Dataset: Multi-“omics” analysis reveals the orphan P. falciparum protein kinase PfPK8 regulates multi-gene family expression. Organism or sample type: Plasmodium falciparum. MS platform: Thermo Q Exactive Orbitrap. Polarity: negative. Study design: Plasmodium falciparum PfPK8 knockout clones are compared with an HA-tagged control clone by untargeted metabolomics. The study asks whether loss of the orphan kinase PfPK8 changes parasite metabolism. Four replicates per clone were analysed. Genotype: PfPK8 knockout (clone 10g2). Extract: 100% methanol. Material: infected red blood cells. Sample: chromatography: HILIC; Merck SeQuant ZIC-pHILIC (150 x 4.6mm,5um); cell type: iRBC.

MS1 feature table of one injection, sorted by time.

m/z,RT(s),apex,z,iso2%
197.057,843,1.3e5,-,-
540.017,843,9.6e4,-,-
153.067,843,9.1e4,-,-
127.897,843,8.3e4,-,-
423.152,844,3.2e5,1,-
273.093,844,2.7e5,-,-
142.051,844,7.2e4,-,-
1122.728,845,2.4e5,2,-
243.614,845,1.2e5,-,-
135.541,845,1.2e5,-,-
970.687,845,1.1e5,-,-
145.062,845,9.5e4,-,-
127.051,845,7.3e4,-,-
171.077,845,5.2e4,-,-
143.046,846,2.0e5,-,-
367.990,846,1.9e5,-,-
336.167,846,1.3e5,-,-
260.088,846,8.1e4,-,-
146.038,846,5.1e4,-,-
254.078,847,4.3e5,-,-
288.066,847,3.9e5,1,-
920.244,847,3.6e5,-,-
228.099,847,2.4e5,-,-
112.977,847,1.8e5,-,-
160.007,847,1.2e5,-,-
129.541,847,1.2e5,-,-
179.046,847,1.1e5,-,-
1098.757,847,1.1e5,2,-
1227.324,847,7.8e4,-,-
153.532,848,3.2e5,-,-
210.088,848,2.5e5,-,-
177.034,848,1.6e5,-,-
942.225,848,9.1e4,-,-
302.100,848,9.0e4,-,-
1098.257,848,1.8e5,1,-
1251.796,848,1.1e5,2,-
921.247,849,1.8e5,1,-
337.044,849,9.6e4,-,-
404.047,849,8.2e4,-,-
87.056,849,6.8e4,-,-
635.142,850,3.9e5,-,-
211.076,850,2.6e5,-,-
344.032,850,1.7e5,-,-
310.076,850,9.8e4,-,-
329.062,850,8.2e4,-,-
518.160,850,7.4e4,-,-
842.166,850,7.1e4,-,-
632.173,850,6.0e4,-,-
478.089,851,1.0e5,-,-
363.098,851,9.9e4,-,-
164.072,851,6.3e4,-,-
533.106,852,3.0e5,1,-
112.993,852,1.3e5,-,-
517.110,852,4.8e4,-,-
237.124,853,1.2e5,-,-
636.144,853,1.1e5,-,-
689.184,853,1.0e5,-,-
400.031,853,9.0e4,-,-
1134.214,853,7.4e4,1,-
714.478,853,6.0e4,-,-
359.213,853,5.7e4,-,-
984.582,853,5.5e4,1,-
143.035,854,1.1e5,-,-
651.114,854,8.1e4,-,-
943.221,854,7.7e4,-,-
766.342,854,6.8e4,-,-
1107.254,854,5.2e4,-,-
110.985,855,3.2e5,-,-
418.069,855,1.8e5,1,-
1085.272,855,1.5e5,1,-
100.985,855,1.5e5,-,-
651.169,855,8.1e4,-,-
637.140,855,7.4e4,-,-
165.040,855,6.3e4,-,-
161.057,856,2.6e5,-,-
215.033,856,1.7e5,-,-
559.237,856,7.8e4,-,-
291.049,856,6.2e4,-,-
516.278,856,5.9e4,-,-
217.030,856,5.8e4,-,-
144.976,856,5.4e4,-,-
800.172,856,5.2e4,-,-
657.124,856,4.9e4,-,-
741.497,857,9.7e4,-,-
563.321,857,7.8e4,-,-
103.999,857,7.3e4,-,-
193.035,857,6.8e4,-,-
389.131,857,6.1e4,-,-
487.305,858,3.8e5,1,41
274.105,858,1.5e5,-,-
174.041,858,1.4e5,-,-
713.474,858,1.3e5,-,-
468.130,858,1.2e5,-,-
428.178,858,1.1e5,-,-
715.471,858,6.3e4,1,-
116.959,858,6.1e4,-,-
298.114,859,9.7e4,-,-
250.093,859,9.6e4,-,-
242.052,859,8.4e4,-,-
273.073,859,8.2e4,-,-
